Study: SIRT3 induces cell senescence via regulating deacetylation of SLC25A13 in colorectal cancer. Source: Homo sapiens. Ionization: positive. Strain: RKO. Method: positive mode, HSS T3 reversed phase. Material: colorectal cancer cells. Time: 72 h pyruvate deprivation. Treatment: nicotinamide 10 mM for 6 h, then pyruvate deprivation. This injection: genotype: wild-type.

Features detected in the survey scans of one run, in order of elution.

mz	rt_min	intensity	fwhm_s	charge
132.0651	3.60	2.5e6	18	-
321.1640	3.60	1.0e6	10	-
470.1416	3.60	7.0e5	19	-
139.0577	3.60	4.4e5	28	-
646.0355	3.60	3.8e5	16	-
187.1068	3.60	3.3e5	4	-
169.0488	3.60	3.0e5	13	-
119.0488	3.61	2.6e6	18	-
132.1063	3.61	2.6e6	33	-
121.0645	3.61	1.5e6	35	-
91.0574	3.61	9.9e5	113	-
96.8413	3.61	9.5e5	6	-
441.1343	3.61	4.0e5	18	-
124.0753	3.61	3.7e5	267	-
1012.0839	3.61	3.7e5	12	-
100.0393	3.63	1.4e6	293	-
206.0472	3.63	8.7e5	21	-
159.0644	3.63	3.3e5	7	-
233.1120	3.64	3.3e6	14	1
792.0902	3.64	3.0e5	15	-
155.0695	3.65	4.2e5	8	-
110.0599	3.67	1.4e6	4	-
102.0913	3.68	3.6e6	4	-
103.0389	3.68	2.9e6	10	-
440.1309	3.68	2.1e6	20	-
305.0963	3.68	3.2e5	9	-
418.3140	3.68	3.1e5	14	-
132.1094	3.70	1.1e6	11	-
282.1181	3.71	4.2e6	12	1
613.1556	3.71	1.1e6	28	-
182.0720	3.71	5.3e5	8	-
150.0766	3.71	3.8e5	9	-
133.0984	3.73	2.3e6	16	-
263.1587	3.73	1.1e6	18	-
313.1742	3.73	3.6e5	7	-
116.0703	3.74	3.2e6	7	-
154.0830	3.74	9.2e5	13	-
256.2622	3.74	4.1e5	137	-
376.1695	3.74	3.7e5	11	-
99.0441	3.76	2.5e6	271	-
132.1081	3.76	1.9e6	6	-
263.1950	3.76	1.5e6	11	-
132.1111	3.76	7.3e5	4	-
75.0317	3.76	3.8e5	5	-
225.1838	3.76	3.3e5	258	-
614.1586	3.77	3.1e5	13	-
444.0293	3.77	3.0e5	33	-
118.0860	3.79	2.8e6	8	-
308.0795	3.79	8.9e5	26	-
86.0999	3.79	6.4e5	7	-
141.0904	3.82	4.2e5	257	-
90.0551	3.83	3.7e6	6	-
153.0400	3.83	6.4e5	17	-
155.0807	3.83	4.4e5	12	-
102.0549	3.85	4.2e6	11	-
116.0704	3.85	3.7e6	282	1
86.0603	3.85	2.6e6	36	-
182.0712	3.86	1.0e6	12	-
325.0414	3.86	5.9e5	12	-
137.0591	3.88	9.3e5	17	-
506.1147	3.88	4.1e5	5	-
182.1594	3.88	3.2e5	8	-
101.0597	3.89	1.6e6	40	-
322.1050	3.89	6.0e5	14	-
109.0647	3.89	5.1e5	18	-
308.5812	3.89	4.0e5	11	-
77.0387	3.89	3.8e5	8	-
95.0492	3.91	4.9e6	13	1
789.1582	3.91	4.4e6	19	1
307.5832	3.91	2.6e6	44	-
121.0645	3.91	2.5e6	26	1
363.1530	3.91	1.5e6	5	1
183.0772	3.91	7.6e5	8	-
313.1377	3.91	3.9e5	8	-
842.0684	3.91	3.0e5	7	-
90.0551	3.92	3.8e6	49	-
204.0622	3.92	7.5e5	10	-
103.0542	3.92	5.4e5	8	-
488.1852	3.92	4.1e5	7	-
118.0648	3.92	4.1e5	13	-
107.0491	3.95	1.8e6	156	-
213.1223	3.95	7.2e5	59	-
154.0466	3.96	8.9e5	11	-
208.0630	3.96	3.5e5	17	-
344.1086	3.98	7.1e5	43	-
153.9552	3.99	3.8e6	26	-
125.9606	3.99	3.3e6	79	-
163.9395	3.99	2.0e6	77	-
181.9499	3.99	1.3e6	15	-
161.9688	3.99	8.9e5	122	-
196.0019	3.99	8.1e5	10	-
205.9863	3.99	5.0e5	78	-
155.1059	3.99	4.8e5	256	-
163.9642	3.99	3.4e5	78	-
255.0797	4.01	5.4e5	13	-
303.8821	4.01	3.2e5	11	-
132.1066	4.01	3.2e5	7	-
133.9495	4.01	3.0e5	13	-
138.0543	4.02	2.8e6	39	-
97.0285	4.02	1.5e6	276	-
191.9706	4.02	5.4e5	81	-
280.8663	4.02	4.4e5	9	-
248.1480	4.02	4.4e5	9	-
176.0910	4.02	3.7e5	14	-
203.9706	4.02	3.0e5	32	-
207.0886	4.04	5.1e5	7	-
158.1169	4.04	3.6e5	90	-
117.0544	4.05	1.1e6	388	-
141.0540	4.07	4.0e5	262	-
226.1273	4.08	3.0e5	11	-
129.0542	4.12	1.1e6	260	-
424.0996	4.14	2.4e6	11	1
108.0443	4.14	1.5e6	71	-
124.0389	4.15	2.0e6	252	-
221.0580	4.15	1.5e6	14	-
112.0391	4.15	7.7e5	259	-
205.0632	4.15	7.7e5	8	-
156.1013	4.15	3.8e5	142	-
103.0390	4.17	2.8e6	254	-
365.0474	4.18	5.7e5	16	-
151.0747	4.18	3.4e5	253	-
239.1477	4.23	3.6e5	254	-
264.1428	4.24	7.2e5	54	-
140.0699	4.26	8.1e5	94	-
270.1434	4.26	3.5e5	34	-
332.0736	4.27	2.4e6	16	1
113.0595	4.29	1.4e6	35	-
108.0443	4.30	1.2e6	230	-
101.0597	4.32	1.8e6	132	-
278.5711	4.32	1.1e6	9	2
131.0698	4.32	1.0e6	27	-
364.1153	4.32	3.5e5	13	-
85.0650	4.33	1.9e6	251	-
129.0654	4.33	5.0e5	258	-
171.0617	4.33	4.3e5	15	-
85.0286	4.35	3.0e6	143	-
160.0961	4.35	4.3e5	255	-
169.0964	4.36	4.0e5	38	-
150.0768	4.38	3.7e6	10	1
88.0759	4.38	2.2e6	152	-
176.0368	4.38	1.7e6	25	1
372.5430	4.38	1.3e6	28	2
215.1380	4.43	6.4e5	15	-
118.0860	4.45	3.7e6	253	-
424.0998	4.45	2.4e6	11	1
113.0301	4.45	3.3e5	19	-
343.9920	4.46	2.3e6	18	-
281.0788	4.46	1.5e6	12	1
113.0384	4.46	3.6e5	8	-
489.1441	4.48	1.7e6	10	1
156.1376	4.48	4.4e5	23	-
96.0081	4.49	1.0e6	19	-
114.0314	4.49	5.4e5	12	-
154.0856	4.49	5.0e5	256	-
283.0313	4.49	4.0e5	14	-
347.0002	4.49	3.3e5	25	-
542.0548	4.51	7.2e5	8	1
345.0003	4.51	6.1e5	19	-
288.2015	4.51	3.9e5	9	-
95.0241	4.51	3.8e5	17	-
511.1260	4.52	4.3e5	11	-
348.0685	4.60	1.5e6	30	-
344.0570	4.61	3.5e5	14	-
322.0752	4.63	2.1e6	13	1
322.1050	4.64	6.0e5	10	-
102.0913	4.66	4.6e6	134	-
338.0998	4.66	2.1e6	16	1
166.0492	4.70	3.3e5	252	-
274.0687	4.72	4.1e5	12	-
240.1079	4.76	9.4e5	12	-
110.0599	4.79	1.9e6	260	-
102.9702	4.79	8.3e5	214	-
120.9805	4.79	4.4e5	83	-
153.0903	4.79	3.6e5	131	-
174.0753	4.84	5.7e5	43	-
305.0964	4.86	3.8e5	15	-
167.0692	4.88	3.8e5	14	-
241.1534	4.91	5.6e5	98	-
163.0593	4.98	5.3e5	78	-
230.1852	4.98	3.9e5	18	-
437.1315	5.00	4.7e5	13	-
192.0858	5.03	1.7e6	18	-
168.0760	5.03	3.2e5	259	-
164.0559	5.06	8.8e5	13	-
320.0894	5.09	2.1e6	12	1
87.0807	5.10	2.9e6	140	-
259.0911	5.10	4.3e5	17	-
88.0234	5.15	3.0e5	64	-
258.0530	5.16	1.3e6	10	-
228.0967	5.16	6.0e5	11	-
208.0629	5.16	3.5e5	12	-
130.0858	5.22	1.7e6	289	-
156.0648	5.22	8.0e5	299	-
225.0858	5.24	3.7e5	21	-
97.0077	5.25	3.4e5	136	-
267.1437	5.27	4.2e6	15	1
314.1217	5.28	1.4e6	28	1
102.0550	5.36	3.8e6	123	-
238.0923	5.45	5.1e5	16	-
220.0805	5.48	1.2e6	12	-
